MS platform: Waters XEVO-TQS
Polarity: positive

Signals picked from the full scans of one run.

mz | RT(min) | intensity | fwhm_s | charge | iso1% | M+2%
240.482 | 13.05 | 1.8e7 | 82 | - | - | -
268.274 | 13.05 | 1.3e7 | 60 | - | - | -
268.400 | 13.05 | 1.2e7 | 66 | - | - | -
268.463 | 13.05 | 1.1e7 | 72 | - | - | -
458.701 | 13.09 | 1.3e8 | 40 | 2 | 68 | -
458.575 | 13.09 | 1.3e8 | 58 | 2 | 67 | -
458.512 | 13.09 | 1.3e8 | 58 | 2 | 67 | -
458.449 | 13.09 | 1.3e8 | 60 | 2 | 67 | -
458.386 | 13.09 | 1.3e8 | 60 | 2 | 73 | -
458.323 | 13.09 | 1.3e8 | 60 | 2 | 80 | -
458.260 | 13.09 | 1.3e8 | 62 | - | - | -
458.197 | 13.09 | 1.3e8 | 58 | - | - | -
458.134 | 13.09 | 1.3e8 | 60 | - | - | -
458.071 | 13.09 | 1.3e8 | 56 | - | - | -
458.008 | 13.09 | 1.3e8 | 56 | - | - | -
457.945 | 13.09 | 1.3e8 | 52 | - | - | -
457.882 | 13.09 | 1.3e8 | 48 | - | - | -
457.819 | 13.09 | 1.3e8 | 44 | - | - | -
457.756 | 13.09 | 1.3e8 | 32 | - | - | -
458.764 | 13.09 | 1.3e8 | 36 | 2 | 73 | -
459.457 | 13.09 | 9.7e7 | 28 | - | - | -
459.394 | 13.09 | 9.6e7 | 28 | - | - | -
459.520 | 13.09 | 9.4e7 | 28 | - | - | -
457.693 | 13.09 | 8.1e7 | 16 | - | - | -
362.420 | 13.09 | 4.9e7 | 56 | - | - | -
361.979 | 13.09 | 4.9e7 | 60 | - | - | -
388.255 | 13.09 | 2.5e7 | 40 | 2 | 35 | -
388.507 | 13.09 | 2.4e7 | 42 | 2 | 33 | -
388.381 | 13.09 | 2.3e7 | 44 | 2 | 34 | -
388.192 | 13.09 | 2.3e7 | 40 | 2 | 50 | -
388.129 | 13.09 | 2.2e7 | 42 | 2 | 64 | -
387.940 | 13.09 | 2.2e7 | 40 | - | - | -
388.318 | 13.09 | 2.2e7 | 50 | 2 | 32 | -
388.066 | 13.09 | 2.2e7 | 42 | - | - | -
388.444 | 13.09 | 2.2e7 | 48 | 2 | 32 | -
240.419 | 13.09 | 2.1e7 | 78 | - | - | -
387.877 | 13.09 | 1.9e7 | 42 | - | - | -
388.003 | 13.09 | 1.9e7 | 50 | - | - | -
388.570 | 13.09 | 1.8e7 | 50 | 2 | 44 | -
387.814 | 13.09 | 1.7e7 | 46 | - | - | -
387.751 | 13.09 | 1.4e7 | 52 | - | - | -
268.148 | 13.09 | 1.3e7 | 66 | - | - | -
268.337 | 13.09 | 1.3e7 | 72 | - | - | -
387.688 | 13.09 | 1.2e7 | 50 | - | - | -
304.509 | 13.12 | 1.3e8 | 86 | - | - | -
458.638 | 13.12 | 1.3e8 | 48 | 2 | 69 | -
486.488 | 13.12 | 1.3e8 | 40 | 2 | 50 | -
486.614 | 13.12 | 1.3e8 | 38 | 2 | 52 | -
486.677 | 13.12 | 1.3e8 | 28 | 2 | 54 | -
333.685 | 13.12 | 1.3e8 | 76 | 2 | 48 | -
459.583 | 13.12 | 8.6e7 | 30 | - | - | -
485.732 | 13.12 | 7.8e7 | 24 | - | - | -
487.496 | 13.12 | 7.2e7 | 24 | 1 | 19 | -
331.543 | 13.12 | 2.3e7 | 72 | - | - | -
459.898 | 13.12 | 2.2e7 | 36 | - | - | -
459.961 | 13.12 | 1.9e7 | 30 | - | - | -
460.024 | 13.12 | 1.8e7 | 36 | - | - | -
460.087 | 13.12 | 1.8e7 | 28 | - | - | -
488.000 | 13.12 | 1.6e7 | 26 | 2 | 86 | -
267.896 | 13.12 | 1.1e7 | 72 | - | - | -
486.236 | 13.15 | 1.3e8 | 40 | 2 | 92 | -
486.173 | 13.15 | 1.3e8 | 40 | - | - | -
486.110 | 13.15 | 1.3e8 | 38 | - | - | -
486.047 | 13.15 | 1.3e8 | 38 | - | - | -
485.984 | 13.15 | 1.3e8 | 36 | 1 | 50 | -
485.921 | 13.15 | 1.3e8 | 36 | - | - | -
486.299 | 13.15 | 1.3e8 | 40 | 2 | 74 | -
486.362 | 13.15 | 1.3e8 | 40 | 2 | 63 | -
486.425 | 13.15 | 1.3e8 | 42 | 2 | 54 | -
486.551 | 13.15 | 1.3e8 | 40 | 2 | 55 | -
485.858 | 13.15 | 1.3e8 | 26 | - | - | -
485.795 | 13.15 | 1.2e8 | 20 | - | - | -
485.669 | 13.15 | 2.1e7 | 16 | - | - | -
303.564 | 13.22 | 1.4e7 | 60 | - | - | -
326.060 | 13.22 | 1.3e7 | 76 | - | - | -
303.627 | 13.25 | 8.0e7 | 74 | - | - | -
362.735 | 13.25 | 1.2e7 | 54 | - | - | -
240.041 | 13.29 | 2.1e7 | 78 | - | - | -
240.167 | 13.29 | 2.1e7 | 78 | - | - | -
325.871 | 13.29 | 1.2e7 | 76 | - | - | -
334.126 | 13.32 | 6.4e7 | 70 | - | - | -
305.265 | 13.32 | 5.7e7 | 72 | - | - | -
304.824 | 13.32 | 5.6e7 | 72 | - | - | -
305.202 | 13.35 | 5.7e7 | 74 | 2 | 25 | -
304.761 | 13.35 | 5.6e7 | 74 | - | - | -
304.950 | 13.35 | 5.2e7 | 74 | - | - | -
304.887 | 13.35 | 5.2e7 | 76 | - | - | -
305.517 | 13.35 | 4.6e7 | 76 | - | - | -
304.509 | 13.39 | 1.3e8 | 86 | 2 | 38 | -
303.753 | 13.39 | 1.3e8 | 80 | - | - | -
303.690 | 13.39 | 1.3e8 | 78 | - | - | -
305.328 | 13.39 | 5.7e7 | 74 | - | - | -
305.391 | 13.39 | 5.6e7 | 74 | - | - | -
304.572 | 13.42 | 1.3e8 | 76 | 2 | 44 | -
304.635 | 13.42 | 9.9e7 | 74 | 2 | 58 | -
304.698 | 13.42 | 7.0e7 | 78 | - | - | -
305.454 | 13.42 | 5.2e7 | 76 | - | - | -
303.816 | 13.45 | 1.3e8 | 84 | - | - | -
305.643 | 13.55 | 2.4e7 | 72 | - | - | -
